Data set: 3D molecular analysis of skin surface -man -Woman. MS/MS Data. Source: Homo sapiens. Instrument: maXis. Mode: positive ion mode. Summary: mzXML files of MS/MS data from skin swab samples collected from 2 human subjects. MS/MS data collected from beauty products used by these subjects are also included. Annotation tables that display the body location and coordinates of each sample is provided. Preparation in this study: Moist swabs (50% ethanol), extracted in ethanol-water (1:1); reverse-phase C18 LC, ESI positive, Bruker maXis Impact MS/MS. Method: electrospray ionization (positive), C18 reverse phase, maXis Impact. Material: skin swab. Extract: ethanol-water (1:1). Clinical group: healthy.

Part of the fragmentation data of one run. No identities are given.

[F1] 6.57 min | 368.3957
106.087 1.00 / 327.193 0.50 / 143.946 0.38 / 310.317 0.34 / 350.308 0.32 / 329.183 0.31 / 158.926 0.30 / 336.992 0.29 / 322.702 0.28 / 133.082 0.27

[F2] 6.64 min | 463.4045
431.203 1.00 / 199.123 0.70 / 215.073 0.68 / 315.020 0.68 / 411.219 0.59 / 375.950 0.55 / 425.218 0.54 / 365.186 0.53 / 346.783 0.51 / 369.844 0.50

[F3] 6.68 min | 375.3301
242.255 1.00 / 375.325 0.90 / 251.920 0.88 / 252.267 0.83 / 195.024 0.81 / 365.399 0.81 / 265.143 0.75 / 337.273 0.73 / 297.241 0.65 / 184.945 0.63

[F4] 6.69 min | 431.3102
311.305 1.00 / 429.336 0.91 / 367.215 0.73 / 316.976 0.67 / 289.158 0.66 / 387.077 0.66 / 367.154 0.63 / 380.237 0.61 / 390.892 0.60 / 376.834 0.54

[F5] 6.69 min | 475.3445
473.341 1.00 / 270.979 0.83 / 405.216 0.80 / 424.762 0.78 / 381.865 0.75 / 451.319 0.75 / 231.127 0.69 / 357.153 0.69 / 456.240 0.69 / 244.001 0.66

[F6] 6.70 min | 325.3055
170.122 1.00 / 267.259 0.92 / 309.233 0.88 / 119.086 0.78 / 285.166 0.70 / 323.188 0.64 / 285.281 0.61 / 307.266 0.56 / 259.156 0.54 / 323.156 0.54

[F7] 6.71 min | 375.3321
373.206 1.00 / 107.088 0.80 / 135.005 0.80 / 329.328 0.77 / 106.087 0.75 / 337.306 0.75 / 359.251 0.75 / 355.699 0.73 / 336.265 0.68 / 290.174 0.63

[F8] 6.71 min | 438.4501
323.196 1.00 / 210.112 0.94 / 132.101 0.86 / 301.956 0.86 / 294.198 0.79 / 241.107 0.73 / 433.862 0.69 / 247.148 0.65 / 309.233 0.62 / 405.344 0.62

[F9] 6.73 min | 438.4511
155.096 1.00 / 209.178 0.84 / 323.844 0.84 / 352.105 0.81 / 436.292 0.79 / 250.992 0.74 / 353.017 0.74 / 249.176 0.72 / 378.334 0.72 / 177.112 0.70

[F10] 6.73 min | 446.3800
356.184 1.00 / 369.694 1.00 / 414.733 0.98 / 204.895 0.94 / 349.195 0.94 / 444.312 0.86 / 444.401 0.86 / 408.327 0.84 / 205.120 0.82 / 243.154 0.82

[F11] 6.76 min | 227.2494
191.176 1.00 / 209.194 0.73 / 159.116 0.68 / 166.079 0.59 / 155.143 0.55 / 113.132 0.51 / 144.116 0.49 / 126.969 0.46 / 139.113 0.46 / 170.085 0.43

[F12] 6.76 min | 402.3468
133.100 1.00 / 163.056 0.93 / 122.062 0.85 / 369.893 0.76 / 342.865 0.75 / 358.255 0.73 / 284.255 0.64 / 324.130 0.64 / 167.073 0.63 / 400.324 0.63

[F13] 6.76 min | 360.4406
237.214 1.00 / 303.933 0.79 / 275.936 0.74 / 358.229 0.74 / 145.087 0.65 / 158.961 0.65 / 191.059 0.60 / 135.010 0.58 / 257.253 0.56 / 119.088 0.49

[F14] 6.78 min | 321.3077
139.046 1.00 / 188.122 0.88 / 189.034 0.88 / 319.229 0.83 / 319.097 0.74 / 282.904 0.36

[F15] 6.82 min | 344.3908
106.087 1.00 / 283.258 0.44 / 102.958 0.28 / 301.147 0.28 / 309.170 0.28 / 326.268 0.27 / 107.094 0.25 / 298.201 0.25 / 99.922 0.25 / 326.132 0.22

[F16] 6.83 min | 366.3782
224.072 1.00 / 364.242 0.90 / 349.983 0.83 / 253.171 0.73 / 272.236 0.71 / 264.957 0.69 / 186.858 0.54 / 265.239 0.52

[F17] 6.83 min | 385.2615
361.294 1.00 / 243.020 0.96 / 102.092 0.92 / 240.082 0.91 / 327.164 0.91 / 327.265 0.91 / 334.195 0.87 / 373.703 0.85 / 317.217 0.74 / 266.898 0.70

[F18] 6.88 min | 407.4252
177.110 1.00 / 135.001 0.93 / 93.083 0.91 / 109.104 0.91 / 239.142 0.85 / 367.211 0.82 / 133.084 0.80 / 257.249 0.80 / 240.156 0.76 / 363.301 0.76

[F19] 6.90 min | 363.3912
133.086 1.00 / 361.237 0.60 / 151.100 0.56 / 207.171 0.48 / 297.234 0.47 / 361.112 0.47 / 133.109 0.46 / 244.965 0.46 / 281.243 0.45 / 195.127 0.43

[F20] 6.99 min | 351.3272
349.232 1.00 / 351.329 0.79 / 313.297 0.73 / 157.082 0.62 / 116.091 0.58 / 201.014 0.56 / 243.209 0.56 / 281.962 0.55 / 131.087 0.51 / 331.287 0.51

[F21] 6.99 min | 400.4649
311.291 1.00 / 385.270 0.44 / 359.322 0.42 / 333.283 0.40 / 338.143 0.37 / 340.261 0.37 / 381.277 0.35 / 293.236 0.34 / 392.684 0.34 / 288.965 0.33

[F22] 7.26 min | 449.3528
369.294 1.00 / 447.271 0.26 / 370.302 0.19 / 315.001 0.14 / 380.814 0.12 / 327.203 0.12 / 365.257 0.11 / 176.019 0.10 / 299.984 0.10 / 447.121 0.10

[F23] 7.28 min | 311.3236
135.044 1.00 / 107.089 0.88 / 216.833 0.80 / 262.162 0.75 / 284.305 0.68 / 248.999 0.66 / 129.053 0.61 / 309.134 0.59 / 211.067 0.58 / 242.914 0.53

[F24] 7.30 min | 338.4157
316.776 1.00 / 152.947 0.91 / 184.931 0.91 / 254.252 0.75 / 323.159 0.75 / 132.985 0.72 / 198.182 0.72 / 153.122 0.66 / 233.230 0.66 / 322.308 0.64

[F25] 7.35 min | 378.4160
124.090 1.00 / 325.191 0.93 / 306.899 0.88 / 336.217 0.73 / 311.195 0.68 / 111.147 0.65 / 337.027 0.63 / 244.007 0.62 / 339.160 0.58 / 159.003 0.57

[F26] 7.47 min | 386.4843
368.385 1.00 / 186.094 0.56 / 141.095 0.52 / 278.188 0.50 / 371.306 0.47 / 136.996 0.45 / 377.219 0.43 / 215.064 0.42 / 249.169 0.42 / 338.380 0.38

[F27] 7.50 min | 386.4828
384.188 1.00 / 368.389 0.56 / 162.969 0.21 / 339.344 0.17 / 144.981 0.16 / 351.134 0.16 / 130.084 0.14 / 369.388 0.14 / 350.376 0.13 / 321.312 0.13

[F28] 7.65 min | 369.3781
337.137 1.00 / 324.320 0.96 / 350.334 0.96 / 163.812 0.91 / 190.958 0.83 / 367.326 0.80 / 175.964 0.76 / 268.265 0.76 / 366.822 0.74 / 300.974 0.70

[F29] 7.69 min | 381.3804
322.155 1.00 / 123.084 0.95 / 183.101 0.95 / 306.697 0.95 / 313.210 0.88 / 315.854 0.79 / 379.286 0.76 / 169.126 0.74 / 355.350 0.64 / 116.967 0.57

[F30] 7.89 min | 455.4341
271.934 1.00 / 338.347 1.00 / 413.213 0.79 / 291.255 0.71 / 320.852 0.69 / 324.003 0.65 / 343.900 0.63 / 452.230 0.63 / 230.890 0.58 / 451.321 0.48

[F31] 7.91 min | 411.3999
291.684 1.00 / 298.899 0.93 / 348.176 0.93 / 409.295 0.91 / 367.267 0.82 / 219.169 0.77 / 207.251 0.75 / 222.169 0.75 / 255.252 0.71 / 355.274 0.71

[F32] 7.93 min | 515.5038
254.131 1.00 / 231.099 0.54 / 232.135 0.45 / 347.093 0.44 / 435.342 0.44 / 337.199 0.43 / 381.288 0.43 / 452.159 0.43 / 481.360 0.41 / 245.143 0.39

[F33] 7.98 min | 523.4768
521.341 1.00 / 513.367 0.28 / 125.061 0.27 / 267.126 0.25 / 400.371 0.25 / 212.102 0.24 / 242.958 0.23 / 377.215 0.22 / 420.478 0.22 / 134.102 0.21

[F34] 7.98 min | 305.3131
303.101 1.00 / 169.062 0.69 / 258.864 0.55 / 289.171 0.47 / 303.125 0.45 / 303.149 0.32

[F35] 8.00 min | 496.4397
481.357 1.00 / 226.949 0.82 / 464.208 0.67 / 419.703 0.63 / 133.099 0.60 / 158.963 0.60 / 388.722 0.60 / 351.223 0.58 / 362.928 0.55 / 107.966 0.54

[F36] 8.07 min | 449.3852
381.297 1.00 / 383.301 0.22 / 229.878 0.21 / 249.294 0.20 / 173.077 0.19 / 446.788 0.18 / 267.008 0.17 / 328.770 0.17 / 447.305 0.17 / 285.165 0.16

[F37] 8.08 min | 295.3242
160.132 1.00 / 293.242 0.39 / 226.949 0.22 / 100.083 0.19 / 292.939 0.17 / 229.881 0.15 / 109.908 0.14 / 159.913 0.14 / 161.133 0.14 / 158.963 0.13

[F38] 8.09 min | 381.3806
231.762 1.00 / 341.719 0.92 / 289.770 0.87 / 324.018 0.87 / 359.902 0.83 / 195.975 0.81 / 184.890 0.73 / 270.927 0.73 / 379.274 0.67 / 250.037 0.63

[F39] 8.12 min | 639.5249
605.388 1.00 / 605.884 0.81 / 606.387 0.61 / 210.108 0.17 / 606.433 0.17 / 636.046 0.16 / 603.413 0.16 / 637.879 0.15 / 607.406 0.15 / 411.993 0.15

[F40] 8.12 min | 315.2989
180.033 1.00 / 313.210 0.94 / 302.879 0.85 / 144.036 0.69 / 135.002 0.65 / 210.931 0.50 / 303.270 0.46 / 241.826 0.42

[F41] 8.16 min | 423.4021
385.229 1.00 / 421.155 1.00 / 134.998 0.88 / 260.221 0.76 / 182.921 0.75 / 340.004 0.75 / 342.213 0.73 / 352.897 0.71 / 421.226 0.69 / 354.233 0.67

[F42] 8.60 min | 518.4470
488.328 1.00 / 187.094 0.96 / 255.264 0.39 / 245.143 0.38 / 314.313 0.37 / 313.314 0.26 / 488.834 0.25 / 232.128 0.24 / 488.256 0.23 / 135.002 0.21

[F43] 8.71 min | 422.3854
420.212 1.00 / 318.720 0.95 / 419.256 0.93 / 420.160 0.83 / 265.923 0.81 / 216.924 0.80 / 264.009 0.80 / 270.973 0.80 / 354.902 0.78 / 218.115 0.74

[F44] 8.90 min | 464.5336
447.402 1.00 / 448.401 0.53 / 255.261 0.46 / 294.258 0.38 / 141.161 0.32 / 197.232 0.32 / 256.041 0.31 / 430.364 0.30 / 158.962 0.29 / 247.065 0.29

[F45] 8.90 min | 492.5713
425.353 1.00 / 448.421 0.60 / 447.403 0.56 / 309.917 0.45 / 226.957 0.43 / 313.318 0.43 / 197.236 0.40 / 135.011 0.38 / 270.982 0.38 / 350.727 0.38

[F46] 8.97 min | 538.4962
458.949 1.00 / 270.977 0.88 / 129.993 0.73 / 474.930 0.73 / 197.970 0.65 / 506.799 0.63 / 401.941 0.53 / 455.311 0.51 / 509.288 0.51 / 520.232 0.51

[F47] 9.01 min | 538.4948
535.320 1.00 / 472.892 0.91 / 321.126 0.66 / 511.360 0.63 / 200.948 0.60 / 535.235 0.60 / 339.254 0.57 / 265.959 0.56 / 123.101 0.55 / 227.206 0.50

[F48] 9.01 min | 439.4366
437.230 1.00 / 380.312 0.85 / 305.175 0.80 / 324.379 0.75 / 221.973 0.74 / 315.007 0.69 / 135.002 0.65 / 235.050 0.65 / 301.988 0.58 / 312.966 0.58

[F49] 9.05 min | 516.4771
514.403 1.00 / 456.816 0.85 / 286.864 0.78 / 513.404 0.76 / 197.110 0.73 / 270.204 0.73 / 158.958 0.72 / 450.923 0.63 / 450.982 0.63 / 514.710 0.63

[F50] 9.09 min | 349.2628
280.997 1.00 / 218.172 0.94 / 135.000 0.78 / 197.967 0.78 / 307.255 0.78 / 347.115 0.76 / 304.895 0.64 / 346.363 0.52 / 332.825 0.28 / 338.421 0.26

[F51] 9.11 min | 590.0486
587.409 1.00 / 587.400 0.61 / 588.219 0.55 / 247.100 0.49 / 555.319 0.48 / 587.910 0.45 / 588.325 0.45 / 260.008 0.43 / 554.850 0.41 / 525.347 0.40

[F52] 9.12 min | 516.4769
226.952 1.00 / 447.894 0.87 / 311.950 0.75 / 513.413 0.75 / 135.016 0.70 / 514.411 0.64 / 135.000 0.60 / 430.893 0.56 / 242.855 0.53 / 362.926 0.51

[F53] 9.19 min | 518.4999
516.367 1.00 / 235.132 0.75 / 400.761 0.68 / 466.828 0.66 / 319.161 0.60 / 516.874 0.59 / 187.094 0.57 / 338.981 0.57 / 158.968 0.56 / 323.041 0.55

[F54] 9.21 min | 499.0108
497.382 1.00 / 362.923 0.98 / 430.915 0.78 / 226.953 0.65 / 158.963 0.47 / 497.252 0.37 / 497.298 0.28 / 496.814 0.21 / 204.017 0.20 / 293.996 0.20

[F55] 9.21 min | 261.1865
150.137 1.00 / 132.987 0.78 / 98.094 0.69 / 118.063 0.68 / 180.873 0.68 / 241.254 0.66 / 259.113 0.66 / 259.080 0.60 / 135.035 0.58 / 187.050 0.51

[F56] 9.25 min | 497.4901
226.951 1.00 / 362.922 0.75 / 494.556 0.45 / 495.258 0.25 / 158.963 0.22 / 494.979 0.22 / 270.747 0.21 / 384.905 0.19 / 479.248 0.19 / 295.933 0.18

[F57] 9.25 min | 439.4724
437.233 1.00 / 236.989 0.30 / 371.811 0.26 / 399.180 0.23 / 434.092 0.23 / 435.447 0.23 / 372.157 0.22 / 437.365 0.22 / 384.656 0.22 / 401.342 0.19

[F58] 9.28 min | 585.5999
583.338 1.00 / 315.000 0.98 / 553.922 0.89 / 311.307 0.86 / 562.365 0.82 / 158.965 0.79 / 243.934 0.76 / 382.252 0.68 / 555.342 0.67 / 583.282 0.67

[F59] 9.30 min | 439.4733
437.236 1.00 / 404.446 0.67 / 426.304 0.60 / 135.002 0.52 / 219.944 0.52 / 128.963 0.45 / 218.933 0.45 / 305.976 0.44 / 365.991 0.44 / 226.958 0.42

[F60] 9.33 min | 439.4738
437.233 1.00 / 309.262 0.49 / 303.158 0.41 / 113.133 0.40 / 371.293 0.37 / 324.364 0.35 / 165.015 0.34 / 264.975 0.33 / 372.183 0.33 / 304.963 0.30

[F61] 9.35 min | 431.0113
226.950 1.00 / 227.958 0.20 / 158.963 0.15 / 429.292 0.14 / 429.328 0.11 / 294.941 0.10 / 265.965 0.09 / 428.364 0.09 / 344.139 0.08 / 415.262 0.08

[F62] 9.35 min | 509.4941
507.324 1.00 / 338.771 0.61 / 507.830 0.61 / 245.139 0.55 / 427.236 0.54 / 158.965 0.52 / 274.806 0.46 / 256.296 0.44 / 135.007 0.43 / 507.798 0.43

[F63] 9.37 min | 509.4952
507.321 1.00 / 315.004 0.54 / 507.796 0.50 / 339.668 0.48 / 89.126 0.43 / 135.000 0.43 / 465.387 0.41 / 328.319 0.40 / 456.220 0.40 / 504.060 0.39

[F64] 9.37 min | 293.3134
160.132 1.00 / 158.962 0.38 / 114.940 0.16 / 159.970 0.13 / 140.107 0.12 / 142.125 0.12 / 252.139 0.11 / 273.214 0.11 / 268.916 0.10 / 291.132 0.10

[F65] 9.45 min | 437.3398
184.896 1.00 / 406.229 0.86 / 320.870 0.84 / 148.941 0.75 / 242.923 0.72 / 367.271 0.69 / 417.695 0.61 / 379.793 0.58 / 226.955 0.55 / 435.147 0.55

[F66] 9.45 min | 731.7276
729.465 1.00 / 566.895 0.90 / 729.538 0.63 / 728.462 0.62 / 226.953 0.62 / 158.966 0.54 / 320.859 0.54 / 720.839 0.53 / 711.928 0.51 / 729.848 0.48

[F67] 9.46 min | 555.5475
552.362 1.00 / 142.938 0.90 / 552.330 0.80 / 553.931 0.76 / 552.214 0.74 / 131.933 0.56 / 421.327 0.51 / 160.949 0.50 / 378.832 0.49 / 352.896 0.48

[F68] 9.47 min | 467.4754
265.957 1.00 / 465.358 0.62 / 267.151 0.43 / 342.282 0.43 / 433.272 0.40 / 226.956 0.38 / 313.727 0.38 / 253.272 0.36 / 333.721 0.36 / 465.221 0.36

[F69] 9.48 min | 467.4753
158.966 1.00 / 205.122 0.71 / 226.951 0.68 / 397.116 0.68 / 464.243 0.59 / 391.210 0.58 / 335.717 0.57 / 464.286 0.51 / 465.153 0.51 / 380.873 0.48

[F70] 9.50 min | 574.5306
571.900 1.00 / 572.911 0.46 / 571.401 0.40 / 572.435 0.31 / 165.085 0.30 / 445.519 0.27 / 130.989 0.26 / 135.002 0.26 / 134.017 0.26 / 302.208 0.26

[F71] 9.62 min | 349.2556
281.968 1.00 / 217.998 0.82 / 170.909 0.79 / 263.763 0.63 / 248.052 0.57 / 308.267 0.55

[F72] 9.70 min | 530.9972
226.951 1.00 / 529.329 0.43 / 132.992 0.42 / 158.966 0.42 / 312.291 0.38 / 362.926 0.38 / 529.416 0.37 / 363.170 0.36 / 529.369 0.36 / 256.961 0.35

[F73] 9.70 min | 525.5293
522.578 1.00 / 523.362 0.80 / 523.293 0.68 / 489.322 0.48 / 490.304 0.46 / 252.883 0.45 / 287.262 0.45 / 457.830 0.45 / 523.862 0.41 / 268.275 0.39

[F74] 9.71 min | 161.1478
146.088 1.00 / 148.116 0.84 / 147.101 0.75 / 120.080 0.72 / 133.091 0.68 / 136.889 0.67 / 132.078 0.65 / 158.961 0.65 / 133.962 0.64 / 122.989 0.59

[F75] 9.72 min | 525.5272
522.603 1.00 / 226.952 0.45 / 488.328 0.39 / 270.316 0.38 / 357.145 0.37 / 252.871 0.36 / 523.544 0.36 / 271.321 0.35 / 217.100 0.34 / 255.927 0.33

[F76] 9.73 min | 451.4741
409.312 1.00 / 419.243 0.94 / 105.040 0.82 / 449.413 0.80 / 449.209 0.74 / 381.297 0.70 / 382.303 0.68 / 296.897 0.66 / 352.097 0.66 / 315.005 0.64

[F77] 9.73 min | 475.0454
270.975 1.00 / 473.345 0.37 / 473.251 0.33 / 395.216 0.26 / 135.004 0.23 / 136.912 0.22 / 273.140 0.22 / 321.866 0.21 / 338.048 0.21 / 363.161 0.21

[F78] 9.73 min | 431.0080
226.950 1.00 / 362.927 0.58 / 429.321 0.28 / 294.934 0.22 / 158.963 0.15 / 429.274 0.14 / 182.897 0.13 / 223.783 0.11 / 429.372 0.10 / 159.966 0.10

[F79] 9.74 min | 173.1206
171.068 1.00 / 158.966 0.26

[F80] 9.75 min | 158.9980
146.084 1.00 / 116.108 0.73 / 156.992 0.58 / 145.079 0.49

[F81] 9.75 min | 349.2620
214.163 1.00 / 296.154 0.90 / 347.093 0.82 / 274.052 0.69 / 304.881 0.65 / 317.085 0.47 / 331.201 0.37 / 325.051 0.18

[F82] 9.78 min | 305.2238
303.138 1.00 / 199.243 0.93 / 303.233 0.71 / 281.986 0.66 / 263.157 0.62 / 303.074 0.62 / 110.971 0.57 / 302.288 0.57 / 302.115 0.56 / 303.105 0.49

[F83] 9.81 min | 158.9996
145.077 1.00 / 157.045 0.91 / 146.085 0.82

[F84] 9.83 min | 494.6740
226.950 1.00 / 271.334 0.27 / 360.903 0.26 / 270.317 0.26 / 492.283 0.23 / 493.140 0.23 / 380.829 0.20 / 107.863 0.20 / 260.715 0.19 / 357.426 0.19

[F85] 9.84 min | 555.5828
507.675 1.00 / 553.360 0.99 / 553.925 0.85 / 552.353 0.84 / 440.815 0.72 / 216.917 0.71 / 281.962 0.71 / 128.954 0.68 / 552.402 0.68 / 226.957 0.65

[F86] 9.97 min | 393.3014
226.951 1.00 / 256.966 0.50 / 368.352 0.47 / 171.148 0.41 / 391.316 0.41 / 216.924 0.38 / 120.985 0.37 / 391.202 0.37 / 149.020 0.28 / 158.966 0.26

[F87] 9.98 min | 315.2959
272.765 1.00 / 313.220 0.85 / 216.002 0.79 / 257.186 0.75 / 271.134 0.73 / 174.925 0.69 / 252.017 0.67 / 260.969 0.52 / 136.856 0.50

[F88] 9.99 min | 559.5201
557.972 1.00 / 336.925 0.93 / 447.979 0.93 / 557.326 0.87 / 362.910 0.84 / 472.901 0.82 / 439.232 0.80 / 226.948 0.77 / 423.936 0.75 / 493.932 0.75

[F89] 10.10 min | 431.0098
226.952 1.00 / 158.963 0.18 / 410.343 0.12 / 401.272 0.10 / 209.063 0.10 / 252.868 0.10 / 209.034 0.09 / 428.276 0.08 / 429.038 0.08 / 228.286 0.07
